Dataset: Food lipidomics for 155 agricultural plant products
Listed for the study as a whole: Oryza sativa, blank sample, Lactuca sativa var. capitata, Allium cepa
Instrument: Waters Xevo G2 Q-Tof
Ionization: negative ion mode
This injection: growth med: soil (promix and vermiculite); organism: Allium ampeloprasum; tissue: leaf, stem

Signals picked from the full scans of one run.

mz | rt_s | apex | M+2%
691.441 | 546 | 1.9e2 | -
672.471 | 546 | 4.4e2 | -
159.978 | 546 | 3.1e2 | -
938.529 | 547 | 3.4e2 | -
697.477 | 547 | 3.2e2 | -
324.712 | 547 | 2.8e2 | -
197.808 | 548 | 7.4e2 | -
960.814 | 548 | 2.4e2 | -
106.041 | 548 | 2.5e2 | -
694.450 | 548 | 2.0e2 | -
134.038 | 548 | 1.9e2 | -
937.542 | 548 | 4.9e2 | -
731.426 | 548 | 3.0e2 | -
951.514 | 548 | 2.7e2 | -
870.626 | 548 | 3.7e2 | -
697.506 | 549 | 2.7e2 | -
960.828 | 549 | 3.7e2 | -
128.034 | 549 | 2.8e2 | -
199.804 | 549 | 3.0e2 | -
226.898 | 549 | 1.9e2 | -
122.033 | 550 | 3.0e2 | -
939.534 | 550 | 2.8e2 | -
142.882 | 550 | 3.4e2 | -
793.440 | 551 | 4.5e2 | -
921.868 | 551 | 2.1e2 | -
219.845 | 551 | 4.0e2 | -
696.477 | 551 | 3.5e2 | -
959.823 | 551 | 6.3e2 | -
231.931 | 551 | 2.6e2 | -
137.009 | 551 | 2.1e2 | -
159.979 | 552 | 3.0e2 | -
672.468 | 552 | 4.7e2 | -
695.471 | 552 | 7.8e2 | -
324.709 | 552 | 7.4e2 | -
691.424 | 553 | 3.3e2 | -
976.814 | 553 | 5.8e2 | -
670.458 | 554 | 3.5e2 | -
951.510 | 554 | 2.4e2 | -
802.560 | 554 | 2.3e2 | -
134.033 | 554 | 4.8e2 | -
101.933 | 554 | 2.5e2 | -
322.718 | 555 | 3.6e2 | -
134.036 | 555 | 2.6e2 | -
157.933 | 555 | 2.0e2 | -
123.054 | 555 | 1.9e2 | -
219.847 | 555 | 4.1e2 | -
698.488 | 555 | 2.6e2 | -
142.879 | 555 | 3.1e2 | -
691.436 | 555 | 3.2e2 | -
937.522 | 556 | 4.7e2 | -
219.843 | 556 | 4.0e2 | -
952.531 | 556 | 2.1e2 | -
696.478 | 557 | 3.0e2 | -
120.056 | 557 | 2.0e2 | -
698.480 | 557 | 2.3e2 | -
127.052 | 557 | 2.3e2 | -
672.460 | 558 | 2.8e2 | -
756.463 | 558 | 1.9e2 | -
670.457 | 558 | 3.6e2 | -
106.040 | 558 | 2.9e2 | -
197.808 | 558 | 4.6e2 | -
697.482 | 558 | 4.2e2 | -
870.616 | 558 | 2.9e2 | -
694.450 | 559 | 4.0e2 | -
951.918 | 559 | 1.9e2 | -
182.834 | 559 | 3.3e2 | -
134.036 | 559 | 2.0e2 | -
226.898 | 560 | 3.1e2 | -
162.840 | 560 | 1.9e2 | -
697.465 | 560 | 2.4e2 | -
669.458 | 560 | 7.7e2 | -
693.452 | 560 | 4.0e2 | -
123.055 | 561 | 4.5e2 | -
937.550 | 561 | 4.3e2 | -
320.713 | 561 | 3.6e2 | -
670.446 | 561 | 3.0e2 | -
672.464 | 561 | 5.8e2 | -
139.010 | 561 | 5.6e2 | -
124.047 | 561 | 3.0e2 | -
106.039 | 561 | 2.5e2 | -
729.427 | 561 | 2.5e2 | -
257.819 | 561 | 2.4e2 | -
199.805 | 562 | 4.7e2 | -
130.040 | 562 | 4.0e2 | -
127.053 | 562 | 3.2e2 | -
110.036 | 562 | 3.1e2 | -
120.055 | 562 | 2.5e2 | -
159.975 | 563 | 5.6e2 | -
219.846 | 563 | 4.8e2 | -
142.882 | 563 | 3.4e2 | -
195.815 | 563 | 4.8e2 | -
937.530 | 563 | 6.7e2 | -
322.715 | 563 | 3.8e2 | -
224.899 | 563 | 3.1e2 | -
694.456 | 563 | 2.4e2 | -
144.884 | 564 | 3.1e2 | -
106.041 | 564 | 2.4e2 | -
144.877 | 564 | 3.1e2 | -
974.796 | 565 | 2.0e2 | -
199.812 | 565 | 2.5e2 | -
142.885 | 565 | 2.6e2 | -
697.482 | 565 | 3.8e2 | -
195.810 | 566 | 6.6e2 | -
197.808 | 566 | 5.6e2 | -
693.457 | 566 | 3.8e2 | -
102.933 | 566 | 2.5e2 | -
159.979 | 566 | 4.3e2 | -
695.463 | 566 | 7.5e2 | -
672.471 | 566 | 4.4e2 | -
322.712 | 566 | 4.0e2 | -
144.880 | 567 | 5.2e2 | -
187.940 | 567 | 3.0e2 | -
670.461 | 567 | 2.6e2 | -
124.052 | 567 | 3.3e2 | -
134.037 | 567 | 2.5e2 | -
123.056 | 567 | 4.8e2 | -
691.427 | 567 | 2.3e2 | -
109.036 | 567 | 5.5e2 | -
197.810 | 568 | 4.6e2 | -
938.525 | 568 | 3.3e2 | -
144.884 | 568 | 3.1e2 | -
870.621 | 568 | 3.0e2 | -
136.050 | 568 | 2.8e2 | -
324.713 | 568 | 2.2e2 | -
322.719 | 569 | 2.9e2 | -
123.056 | 569 | 3.4e2 | -
187.944 | 569 | 2.6e2 | -
697.481 | 570 | 7.6e2 | -
199.807 | 570 | 3.4e2 | -
695.471 | 570 | 5.9e2 | -
221.846 | 570 | 5.7e2 | -
200.857 | 570 | 3.2e2 | -
137.012 | 570 | 3.0e2 | -
219.844 | 571 | 5.4e2 | -
696.470 | 572 | 3.7e2 | -
187.939 | 572 | 2.4e2 | -
937.530 | 572 | 4.1e2 | -
691.438 | 572 | 3.1e2 | -
320.715 | 572 | 3.6e2 | -
318.727 | 572 | 2.2e2 | -
142.883 | 572 | 3.8e2 | -
123.053 | 572 | 3.2e2 | -
673.483 | 572 | 2.5e2 | -
693.452 | 573 | 4.2e2 | -
430.626 | 573 | 3.0e2 | -
101.932 | 573 | 2.6e2 | -
263.890 | 573 | 2.1e2 | -
199.809 | 573 | 2.7e2 | -
134.037 | 573 | 3.1e2 | -
939.547 | 573 | 2.1e2 | -
159.977 | 574 | 2.4e2 | -
696.457 | 574 | 2.3e2 | -
324.710 | 574 | 2.2e2 | -
195.809 | 574 | 3.6e2 | -
937.545 | 574 | 3.8e2 | -
106.041 | 574 | 3.0e2 | -
221.842 | 574 | 2.7e2 | -
951.524 | 574 | 1.9e2 | -
130.042 | 574 | 2.8e2 | -
672.462 | 575 | 3.8e2 | -
124.052 | 575 | 3.8e2 | -
194.086 | 575 | 2.3e2 | -
871.626 | 575 | 1.9e2 | -
951.495 | 575 | 2.3e2 | -
697.478 | 576 | 3.6e2 | -
320.717 | 576 | 4.1e2 | -
123.054 | 576 | 2.4e2 | -
197.809 | 576 | 4.5e2 | -
938.537 | 576 | 3.6e2 | -
195.812 | 576 | 4.4e2 | -
672.464 | 576 | 4.1e2 | -
139.045 | 576 | 2.7e2 | -
199.808 | 576 | 2.4e2 | -
134.034 | 577 | 3.2e2 | -
144.880 | 577 | 6.7e2 | -
134.894 | 577 | 2.1e2 | -
322.718 | 578 | 4.8e2 | -
115.920 | 578 | 3.9e2 | -
221.842 | 578 | 3.3e2 | -
937.545 | 578 | 4.2e2 | -
322.713 | 579 | 3.6e2 | -
255.830 | 579 | 1.9e2 | -
219.850 | 580 | 2.7e2 | -
162.840 | 580 | 2.3e2 | -
693.445 | 580 | 4.3e2 | -
195.809 | 580 | 4.2e2 | -
952.515 | 580 | 3.2e2 | -
142.882 | 581 | 5.9e2 | -
670.458 | 581 | 3.0e2 | -
756.440 | 581 | 2.1e2 | -
136.053 | 581 | 2.0e2 | -
148.052 | 581 | 1.9e2 | -
231.933 | 581 | 4.7e2 | -
134.036 | 581 | 2.9e2 | -
112.988 | 581 | 1.9e2 | -
937.528 | 582 | 6.4e2 | -
1003.844 | 582 | 3.9e2 | -
199.807 | 582 | 3.2e2 | -
695.464 | 582 | 7.4e2 | -
673.472 | 582 | 3.6e2 | -
669.452 | 582 | 5.6e2 | -
1002.836 | 582 | 3.0e2 | -
691.434 | 582 | 2.7e2 | -
1003.858 | 582 | 4.0e2 | -
939.546 | 583 | 3.7e2 | -
1002.843 | 583 | 3.8e2 | -
219.851 | 583 | 3.4e2 | -
127.051 | 583 | 3.4e2 | -
221.843 | 583 | 2.4e2 | -
938.528 | 584 | 4.4e2 | -
137.028 | 584 | 2.5e2 | -
144.883 | 584 | 5.7e2 | -
137.035 | 584 | 2.9e2 | -
159.972 | 584 | 2.6e2 | -
691.421 | 584 | 3.6e2 | -
697.472 | 584 | 3.6e2 | -
672.474 | 585 | 3.6e2 | -
697.486 | 585 | 4.2e2 | -
670.454 | 585 | 3.6e2 | -
1002.819 | 585 | 2.7e2 | -
673.483 | 586 | 6.7e2 | -
693.457 | 586 | 2.1e2 | -
937.536 | 587 | 4.1e2 | -
696.460 | 587 | 4.6e2 | -
219.845 | 587 | 5.7e2 | -
101.936 | 587 | 2.4e2 | -
148.047 | 588 | 6.1e2 | -
106.038 | 588 | 2.9e2 | -
756.455 | 589 | 2.0e2 | -
106.043 | 589 | 1.9e2 | -
939.531 | 589 | 2.2e2 | -
182.836 | 589 | 3.6e2 | -
428.635 | 589 | 2.6e2 | -
324.709 | 589 | 4.7e2 | -
672.464 | 590 | 4.9e2 | -
123.057 | 590 | 3.2e2 | -
696.474 | 590 | 3.5e2 | -
124.051 | 590 | 3.0e2 | -
219.845 | 590 | 4.3e2 | -
670.457 | 590 | 2.8e2 | -
485.284 | 590 | 2.6e2 | -
953.535 | 590 | 2.4e2 | -
693.438 | 591 | 4.5e2 | -
318.722 | 591 | 2.6e2 | -
692.421 | 591 | 7.3e2 | -
195.810 | 591 | 3.6e2 | -
159.973 | 591 | 3.5e2 | -
137.024 | 591 | 1.9e2 | -
695.469 | 591 | 7.7e2 | -
758.450 | 591 | 3.0e2 | -
822.538 | 592 | 2.3e2 | -
231.929 | 592 | 1.9e2 | -
937.526 | 592 | 4.1e2 | -
199.806 | 592 | 4.9e2 | -
113.002 | 592 | 2.3e2 | -
322.712 | 593 | 3.4e2 | -
673.469 | 593 | 3.3e2 | -
137.034 | 593 | 2.8e2 | -
130.044 | 593 | 2.3e2 | -
110.040 | 593 | 2.1e2 | -
793.444 | 593 | 2.2e2 | -
938.535 | 594 | 1.9e2 | -
142.883 | 594 | 3.6e2 | -
257.817 | 594 | 2.8e2 | -
101.936 | 595 | 1.9e2 | -
672.463 | 595 | 4.2e2 | -
106.044 | 595 | 2.9e2 | -
673.485 | 595 | 2.4e2 | -
125.032 | 595 | 2.4e2 | -
697.481 | 595 | 3.3e2 | -
693.441 | 595 | 2.8e2 | -
159.979 | 595 | 2.5e2 | -
144.883 | 595 | 6.3e2 | -
324.715 | 595 | 2.1e2 | -
187.945 | 596 | 2.4e2 | -
169.876 | 596 | 2.2e2 | -
221.840 | 596 | 2.1e2 | -
146.965 | 596 | 3.7e2 | -
953.527 | 596 | 2.3e2 | -
216.911 | 596 | 1.9e2 | -
322.716 | 597 | 4.0e2 | -
123.059 | 597 | 2.9e2 | -
320.718 | 597 | 3.5e2 | -
195.812 | 597 | 2.9e2 | -
696.460 | 597 | 3.9e2 | -
134.038 | 597 | 2.2e2 | -
136.048 | 597 | 2.2e2 | -
245.948 | 597 | 1.9e2 | -
124.049 | 597 | 3.2e2 | -
144.921 | 597 | 3.1e2 | -
952.532 | 597 | 1.9e2 | -
197.808 | 598 | 4.6e2 | -
938.533 | 598 | 4.5e2 | -
672.473 | 598 | 3.0e2 | -
219.850 | 598 | 3.4e2 | -
673.474 | 598 | 2.4e2 | -
139.006 | 599 | 3.7e2 | -
693.452 | 599 | 3.4e2 | -
182.836 | 599 | 3.1e2 | -
146.967 | 599 | 2.5e2 | -
699.495 | 599 | 2.0e2 | -
870.630 | 600 | 4.5e2 | -
696.471 | 601 | 4.4e2 | -
102.931 | 601 | 5.4e2 | -
134.036 | 601 | 3.0e2 | -
670.464 | 601 | 2.7e2 | -
320.721 | 601 | 3.3e2 | -
939.543 | 601 | 2.7e2 | -
124.047 | 601 | 2.4e2 | -
324.714 | 602 | 3.2e2 | -
110.036 | 602 | 2.2e2 | -
158.978 | 602 | 7.6e2 | -
697.475 | 602 | 4.4e2 | -
695.458 | 603 | 6.8e2 | -
322.717 | 603 | 4.4e2 | -
670.449 | 603 | 3.6e2 | -
133.038 | 603 | 3.1e2 | -
101.934 | 603 | 2.6e2 | -
139.052 | 603 | 2.3e2 | -
159.980 | 603 | 6.5e2 | -
238.874 | 603 | 2.4e2 | -
127.048 | 603 | 2.0e2 | -
195.810 | 604 | 6.0e2 | -
693.439 | 604 | 3.9e2 | -
320.709 | 604 | 3.7e2 | -
670.439 | 604 | 3.0e2 | -
322.713 | 605 | 4.7e2 | -
136.053 | 605 | 2.4e2 | -
939.559 | 605 | 2.8e2 | -
673.477 | 605 | 2.0e2 | -
142.883 | 605 | 3.0e2 | -
159.974 | 605 | 3.0e2 | -
951.513 | 605 | 2.6e2 | -
127.051 | 606 | 2.8e2 | -
199.806 | 606 | 2.3e2 | -
123.053 | 606 | 2.2e2 | -
197.806 | 606 | 4.3e2 | -
142.879 | 606 | 3.1e2 | -
691.435 | 606 | 2.8e2 | -
221.842 | 606 | 2.8e2 | -
219.847 | 607 | 4.4e2 | -
938.545 | 607 | 2.6e2 | -
697.464 | 607 | 3.1e2 | -
432.636 | 607 | 3.3e2 | -
670.449 | 608 | 2.1e2 | -
693.449 | 608 | 5.7e2 | -
144.880 | 608 | 4.2e2 | -
123.056 | 609 | 4.2e2 | -
697.482 | 609 | 2.5e2 | -
732.435 | 609 | 2.1e2 | -
318.723 | 609 | 1.9e2 | -
146.877 | 610 | 1.9e2 | -
938.530 | 610 | 3.6e2 | -
672.462 | 610 | 4.2e2 | -
693.439 | 611 | 3.9e2 | -
123.056 | 611 | 2.7e2 | -
951.505 | 611 | 2.6e2 | -
324.718 | 611 | 2.2e2 | -
871.626 | 611 | 2.0e2 | -
139.010 | 611 | 2.3e2 | -
696.466 | 611 | 3.7e2 | -
148.053 | 612 | 2.4e2 | -
199.803 | 612 | 2.4e2 | -
322.718 | 612 | 4.5e2 | -
672.473 | 612 | 4.4e2 | -
485.278 | 612 | 2.6e2 | -
101.932 | 612 | 2.1e2 | -
257.819 | 613 | 2.0e2 | -
197.808 | 613 | 4.8e2 | -
320.721 | 613 | 2.9e2 | -
937.530 | 613 | 4.3e2 | -
670.443 | 613 | 2.8e2 | -
939.523 | 613 | 2.6e2 | -
199.807 | 613 | 1.9e2 | -
146.965 | 613 | 3.3e2 | -
201.954 | 613 | 2.5e2 | -
195.811 | 614 | 4.7e2 | -
245.946 | 614 | 4.0e2 | -
693.449 | 614 | 5.1e2 | -
204.935 | 615 | 1.9e2 | -
144.882 | 615 | 6.4e2 | -
219.846 | 615 | 4.3e2 | -
134.037 | 615 | 2.1e2 | -
130.041 | 615 | 3.1e2 | -
697.481 | 616 | 3.3e2 | -
142.881 | 616 | 3.1e2 | -
159.977 | 616 | 2.3e2 | -
937.540 | 616 | 5.3e2 | -
729.415 | 616 | 2.3e2 | -
320.717 | 616 | 4.0e2 | -
197.805 | 616 | 3.9e2 | -
157.933 | 616 | 2.9e2 | -
123.057 | 616 | 2.4e2 | -
106.042 | 617 | 5.2e2 | -
187.936 | 617 | 2.7e2 | -
695.468 | 617 | 7.3e2 | -
670.456 | 617 | 3.0e2 | -
127.055 | 617 | 2.2e2 | -
870.636 | 618 | 2.8e2 | -
102.929 | 618 | 3.0e2 | -
